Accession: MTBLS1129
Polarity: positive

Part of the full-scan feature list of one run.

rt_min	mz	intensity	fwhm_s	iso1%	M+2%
3.54	713.380	5.6e3	3	-	-
3.54	719.382	3.6e3	2	109	-
3.54	544.524	2.7e3	2	-	-
3.55	543.779	6.1e3	2	-	-
3.55	724.697	5.6e3	2	96	-
3.55	544.031	6.5e3	2	-	-
3.55	282.907	3.5e3	2	-	-
3.55	274.968	2.5e3	2	-	-
3.56	255.942	1.5e4	54	-	-
3.56	140.141	4.7e3	2	-	-
3.56	272.933	9.9e3	18	-	-
3.56	199.187	4.8e3	34	-	-
3.56	648.764	3.7e3	2	-	-
3.57	167.548	4.7e3	190	-	-
3.57	168.024	4.2e3	205	-	-
3.58	147.034	4.7e3	130	-	-
3.58	195.959	2.5e3	8	-	-
3.59	218.148	5.9e3	2	-	-
3.59	126.990	5.4e3	12	-	-
3.60	177.951	5.5e3	37	-	-
3.60	695.882	1.4e4	2	78	-
3.60	476.907	7.8e3	2	83	-
3.60	714.851	6.2e3	2	-	-
3.60	706.872	6.0e3	2	83	-
3.60	715.363	5.1e3	2	-	-
3.60	771.901	3.2e3	2	-	-
3.61	584.567	7.2e3	2	-	-
3.61	236.164	5.2e3	5	-	-
3.61	584.316	5.0e3	2	111	-
3.61	464.190	4.6e3	2	-	-
3.61	613.340	4.2e3	2	75	-
3.61	154.004	3.5e3	144	-	-
3.61	778.747	3.2e3	2	147	-
3.61	282.903	3.9e3	6	-	-
3.61	115.959	3.3e3	42	-	-
3.61	633.839	2.7e3	2	95	-
3.62	149.058	1.4e4	2	10	-
3.62	217.104	5.9e3	3	-	-
3.62	295.048	4.8e3	2	-	-
3.63	646.326	1.3e4	2	110	-
3.63	861.427	6.4e3	2	120	-
3.63	656.060	3.5e3	2	42	-
3.63	525.052	3.1e3	2	-	-
3.63	804.278	2.7e3	2	-	-
3.63	525.253	2.7e3	2	-	-
3.63	804.673	2.5e3	3	-	-
3.63	861.758	7.6e3	2	81	-
3.63	804.477	2.9e3	3	-	-
3.64	312.150	5.1e3	3	26	-
3.64	736.407	3.0e3	3	-	-
3.64	796.763	2.5e3	2	-	-
3.65	234.203	3.9e3	3	-	-
3.66	279.092	7.6e3	2	-	-
3.66	331.206	4.5e3	3	-	-
3.66	278.024	3.0e3	3	-	-
3.67	274.965	2.5e3	3	-	-
3.67	218.151	6.2e3	4	-	-
3.67	799.115	2.6e3	2	70	-
3.68	160.986	9.6e3	135	-	-
3.68	344.872	2.9e3	5	-	-
3.68	884.683	2.6e3	2	-	-
3.69	799.268	2.8e3	4	-	-
3.69	409.111	2.4e3	3	-	-
3.69	82.014	6.4e3	304	-	-
3.71	279.089	7.6e3	3	-	-
3.72	278.024	2.7e3	3	-	-
3.72	537.678	2.5e3	1	-	-
3.72	760.581	5.6e3	12	-	-
3.73	913.487	4.6e3	2	-	-
3.73	657.043	3.0e3	2	-	-
3.73	673.708	2.9e3	2	-	-
3.73	644.393	4.0e3	3	104	-
3.73	966.087	3.3e3	2	-	-
3.73	249.915	2.5e3	3	-	-
3.74	218.151	5.9e3	3	-	-
3.74	218.974	4.3e3	12	-	-
3.74	966.576	2.7e3	3	-	-
3.74	786.596	2.6e3	7	-	-
3.74	257.975	4.7e3	29	-	-
3.74	90.526	4.3e3	127	-	-
3.74	282.195	2.9e3	2	-	-
3.75	758.573	3.1e3	5	-	-
3.75	126.990	5.4e3	27	-	-
3.76	326.083	1.3e4	3	23	32
3.76	236.999	5.5e3	14	-	-
3.76	176.553	4.3e3	59	-	-
3.76	249.918	3.0e3	22	-	-
3.76	344.877	2.8e3	4	-	-
3.76	264.118	2.5e3	2	-	-
3.77	257.979	4.2e3	2	-	-
3.77	218.148	6.1e3	4	-	-
3.77	115.960	3.6e3	15	-	-
3.77	989.516	2.7e3	2	96	-
3.78	215.092	5.1e3	87	-	-
3.78	56.966	3.4e3	151	-	-
3.79	385.146	1.1e4	2	14	-
3.79	256.954	3.5e3	9	-	-
3.79	401.113	2.5e3	2	-	-
3.80	177.955	4.9e3	3	-	-
3.80	761.581	3.5e3	2	-	-
